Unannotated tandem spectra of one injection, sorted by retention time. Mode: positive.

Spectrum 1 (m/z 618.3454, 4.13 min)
strong (>30%): 166.086 522.320
medium (5-30%): 85.063 107.086 135.118 140.106 193.083 211.098 287.130 305.133 330.167 332.186 420.254 426.231 504.321 505.315 523.326 540.332

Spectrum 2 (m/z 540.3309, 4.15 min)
strong (>30%): 135.118 166.086 232.131 267.174 332.192 424.286 444.242 522.320
medium (5-30%): 83.046 138.096 179.144 203.144 214.127 245.124 254.118 287.132 339.224 378.254

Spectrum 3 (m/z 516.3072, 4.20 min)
strong (>30%): 422.232
medium (5-30%): 423.237 516.311
weak (<5%): 161.082

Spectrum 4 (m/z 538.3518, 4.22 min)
strong (>30%): 96.044 107.085 135.118 138.091 312.197 502.335 520.345
medium (5-30%): 81.069 91.052 149.094 159.122 166.087 298.181 364.233 365.253 424.257 484.325 485.326

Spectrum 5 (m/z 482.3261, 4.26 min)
strong (>30%): 138.091 424.247
medium (5-30%): 96.046 107.084 121.099 135.118 229.145 258.140 299.231 368.227 380.254 381.262 425.253 446.307
weak (<5%): 149.135 203.132 231.138 465.383

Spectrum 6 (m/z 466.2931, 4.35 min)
strong (>30%): 466.294
medium (5-30%): 408.251 409.257
weak (<5%): 105.067 160.044 161.086 175.103 188.068 189.069 199.144 204.098 222.133 269.156 285.184 390.239 403.977 449.222 451.368

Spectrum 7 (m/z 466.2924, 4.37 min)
strong (>30%): 466.294
medium (5-30%): 408.253
weak (<5%): 126.098 135.121 138.144 154.080 174.083 188.007 188.065 204.094 216.082 229.055 233.242 269.157 389.265 407.129 407.980 409.255

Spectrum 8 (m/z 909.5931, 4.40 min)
strong (>30%): 466.295
medium (5-30%): 408.253 467.296
weak (<5%): 188.066 409.253 466.230 468.300

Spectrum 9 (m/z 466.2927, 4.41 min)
strong (>30%): 408.253 466.296
medium (5-30%): 188.067 409.260
weak (<5%): 116.983 119.086 124.016 159.029 160.032 166.091 187.079 231.973 235.993 327.180 333.151 351.830 381.337 388.278

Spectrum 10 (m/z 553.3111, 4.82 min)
strong (>30%): 251.047 307.111 363.172 419.236 475.296
medium (5-30%): 225.044 252.049 308.112 364.175 420.237 476.302
weak (<5%): 91.055 147.117 253.048 269.058 299.059 363.123 437.254

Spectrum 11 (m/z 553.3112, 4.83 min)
strong (>30%): 251.047 307.109 363.172 419.234
medium (5-30%): 79.021 252.049 308.115 364.172 420.245 475.297 476.301
weak (<5%): 147.115 175.018

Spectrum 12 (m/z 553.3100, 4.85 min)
strong (>30%): 251.046 307.109 363.173 419.234 475.301
medium (5-30%): 79.020 147.118 252.049 364.174 420.240 476.302
weak (<5%): 175.013 225.038 308.111 419.186

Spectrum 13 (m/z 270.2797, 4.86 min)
strong (>30%): 270.279
medium (5-30%): 71.077 159.969

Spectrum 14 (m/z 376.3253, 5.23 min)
strong (>30%): 79.020 298.310
medium (5-30%): 227.169 257.865 297.283 299.315 300.880 321.199 330.075
weak (<5%): 153.941 192.855 210.882 308.866 322.912

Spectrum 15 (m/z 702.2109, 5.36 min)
strong (>30%): 223.064 225.043 285.010 299.062 355.071 359.030 371.103 429.090
medium (5-30%): 73.046 91.057 149.045 167.055 281.052 286.011 300.064 356.069 372.104 445.122

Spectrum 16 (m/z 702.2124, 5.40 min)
strong (>30%): 91.056 223.064 225.043 285.010 299.061 355.074 359.030 371.101 429.090
medium (5-30%): 224.065 267.001 281.053 300.063 356.073 357.069 372.098 373.080 445.118

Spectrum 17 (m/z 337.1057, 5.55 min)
strong (>30%): 337.105
medium (5-30%): 72.080 79.020 98.057 100.114 122.938 141.071 149.098 162.947 177.092 181.196 214.865 234.003 262.992 272.882 273.148 308.107 333.022

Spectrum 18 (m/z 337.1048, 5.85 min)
strong (>30%): 337.106
medium (5-30%): 105.039 105.971 108.083 124.923 132.974 143.927 154.933 191.001 197.962 200.955 201.003 212.955 226.151 232.960 247.235 289.110 321.316

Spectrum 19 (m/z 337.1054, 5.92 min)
strong (>30%): 337.101
medium (5-30%): 95.083 107.088 109.067 109.103 115.052 120.043 120.922 128.971 137.932 152.949 154.965 162.941 180.942 184.891 198.011 207.905 276.994

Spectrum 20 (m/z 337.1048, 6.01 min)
strong (>30%): 155.989 337.102
medium (5-30%): 79.021 123.120 124.934 152.953 154.966 162.947 170.961 173.968 212.955 236.994 253.154 258.964 276.977 277.177 292.092 295.104

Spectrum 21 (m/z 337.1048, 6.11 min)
strong (>30%): 337.103
medium (5-30%): 79.022 114.091 128.956 140.986 152.952 155.986 158.930 164.962 170.965 171.016 172.956 190.883 191.128 198.955 227.849 250.878 272.859

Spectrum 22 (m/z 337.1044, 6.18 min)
strong (>30%): 79.022 81.042 91.054 105.936 109.091 126.065 152.982 154.970 156.961 161.014 163.151 170.963 232.865 232.991 248.881 277.943 290.895 295.951

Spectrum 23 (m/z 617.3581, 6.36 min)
strong (>30%): 219.175 333.070 336.123 521.228
medium (5-30%): 90.975 163.115 187.107 203.142 217.155 220.175 244.030 317.040 336.091 339.124 356.140 522.230 589.324 617.350

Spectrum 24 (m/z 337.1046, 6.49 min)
strong (>30%): 337.107
medium (5-30%): 108.064 137.050 138.937 162.991 164.963 166.966 175.133 180.933 212.961 220.062 258.972 268.962 277.979 279.101 315.031

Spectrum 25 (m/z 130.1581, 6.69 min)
strong (>30%): 130.157
medium (5-30%): 78.014 106.049 115.961 116.972
weak (<5%): 126.967

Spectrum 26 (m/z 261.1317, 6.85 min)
strong (>30%): 261.131
medium (5-30%): 79.016 103.980 105.032 112.994 116.061 116.966 122.921 150.953 152.982 154.949 155.955 156.963 170.995 172.959 182.942 189.003 218.195

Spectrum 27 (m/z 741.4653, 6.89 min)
strong (>30%): 383.139 439.202 495.267 551.329 607.390 663.453 664.456
medium (5-30%): 147.116 251.049 327.079 384.143 440.207 496.270 552.333 608.396 609.403 665.463 685.433

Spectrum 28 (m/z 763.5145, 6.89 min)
strong (>30%): 101.070 102.127 685.435
medium (5-30%): 102.074 686.441
weak (<5%): 100.110 103.130 685.365 687.439 763.521

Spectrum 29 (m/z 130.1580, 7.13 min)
strong (>30%): 130.157
medium (5-30%): 78.013 116.970 118.972

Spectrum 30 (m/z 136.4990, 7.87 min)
strong (>30%): 86.993 95.009 95.999 104.014
medium (5-30%): 77.986 86.003 116.007
weak (<5%): 76.996 87.995 90.947 99.008

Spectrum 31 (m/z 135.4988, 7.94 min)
strong (>30%): 86.994 90.948 95.009 95.997 104.014
medium (5-30%): 71.928 72.937 73.939 77.987 86.002 88.000 97.008 99.005 100.944 106.927 106.985 108.958 116.908

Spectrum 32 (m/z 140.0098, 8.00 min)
strong (>30%): 78.996 97.008 99.003 124.964
medium (5-30%): 78.932 80.993 87.990 90.989 93.982 98.016 101.994 110.009 119.015 122.966 131.993
weak (<5%): 95.007 118.992 127.989

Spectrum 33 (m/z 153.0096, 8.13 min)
strong (>30%): 78.996 97.007
medium (5-30%): 79.021 87.906 90.947 90.980 101.013 104.996 108.957 109.011 110.020 118.015 120.941 122.972 123.008 140.980 141.016 141.988

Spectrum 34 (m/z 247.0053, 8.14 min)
strong (>30%): 143.010 159.006 171.904 186.928 187.001
medium (5-30%): 90.902 125.001 125.971 140.996 143.984 153.893 168.919 168.990 189.916
weak (<5%): 108.912 173.902 192.961 204.937

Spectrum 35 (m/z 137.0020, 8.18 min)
strong (>30%): 86.002 86.993 95.009 95.998 104.014
medium (5-30%): 86.046 87.926 87.998 90.946 96.995 99.007 102.953 116.005 120.961 125.010
weak (<5%): 80.012 86.102 90.995

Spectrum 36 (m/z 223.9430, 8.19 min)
strong (>30%): 134.958 137.931 152.965 153.960 154.997 155.957 213.966
medium (5-30%): 78.012 121.987 134.922 137.014 150.954 155.023 155.990 156.947 163.956 165.007 168.970

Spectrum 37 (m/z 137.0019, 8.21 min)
strong (>30%): 77.988 86.992 95.008 95.999 104.013
medium (5-30%): 86.003 87.997 116.006
weak (<5%): 74.966 85.977 86.090 89.902 90.885 108.010 118.948 129.007 134.923 134.978

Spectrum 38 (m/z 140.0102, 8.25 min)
strong (>30%): 78.996 97.007 99.004
medium (5-30%): 80.985 80.996 88.988 90.989 92.989 109.008 109.964 110.009 120.988 122.972 123.972 124.964 124.999 135.927 140.006

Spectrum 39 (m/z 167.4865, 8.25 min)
strong (>30%): 100.001 101.998 109.005 134.956 152.966
medium (5-30%): 78.013 79.021 90.948 108.016 110.996 119.932 120.939 120.980 134.920 138.990 150.950 152.929 157.010

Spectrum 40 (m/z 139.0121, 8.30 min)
strong (>30%): 97.006
medium (5-30%): 78.996 88.994 95.996 99.003 100.997 109.008 120.990 139.009
weak (<5%): 77.991 79.021 80.988 92.977 104.957 108.990 122.967 125.958 126.999

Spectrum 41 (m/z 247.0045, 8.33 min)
strong (>30%): 143.012 143.982 159.007 168.991 171.904 186.928 187.002
medium (5-30%): 90.905 99.005 108.913 125.000 125.971 140.997 153.892 168.916 189.914 204.937
weak (<5%): 88.993

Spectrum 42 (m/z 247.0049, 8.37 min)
strong (>30%): 143.012 143.982 159.006 168.992 171.904 186.928 187.003
medium (5-30%): 90.900 108.914 109.977 125.000 125.974 140.996 153.893 168.918 171.978 185.008 189.914

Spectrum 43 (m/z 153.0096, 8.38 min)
strong (>30%): 78.997 97.007 141.016
medium (5-30%): 72.936 79.020 87.907 88.992 101.013 104.994 108.987 109.013 110.018 118.018 123.007 138.952 139.001 140.978 142.997

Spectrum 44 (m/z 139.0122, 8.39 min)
strong (>30%): 78.995 97.007
medium (5-30%): 79.020 95.010 104.958 109.012 123.976
weak (<5%): 69.980 70.008 88.991 95.998 101.985 104.017 108.987 118.013 122.959 123.004 125.961

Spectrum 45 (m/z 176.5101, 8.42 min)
strong (>30%): 95.009 104.014 116.005
medium (5-30%): 76.998 86.003 86.993 96.003 107.001 125.010 146.007
weak (<5%): 77.987 105.013 117.999

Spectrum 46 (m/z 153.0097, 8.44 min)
strong (>30%): 78.996 97.007 140.980
medium (5-30%): 72.936 79.020 88.993 90.947 90.978 101.012 104.994 109.013 110.019 118.016 122.969 123.008 138.998 141.016 141.984

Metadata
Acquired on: Maxis II HD Bruker q-TOF
Sample: run type: standard
Study: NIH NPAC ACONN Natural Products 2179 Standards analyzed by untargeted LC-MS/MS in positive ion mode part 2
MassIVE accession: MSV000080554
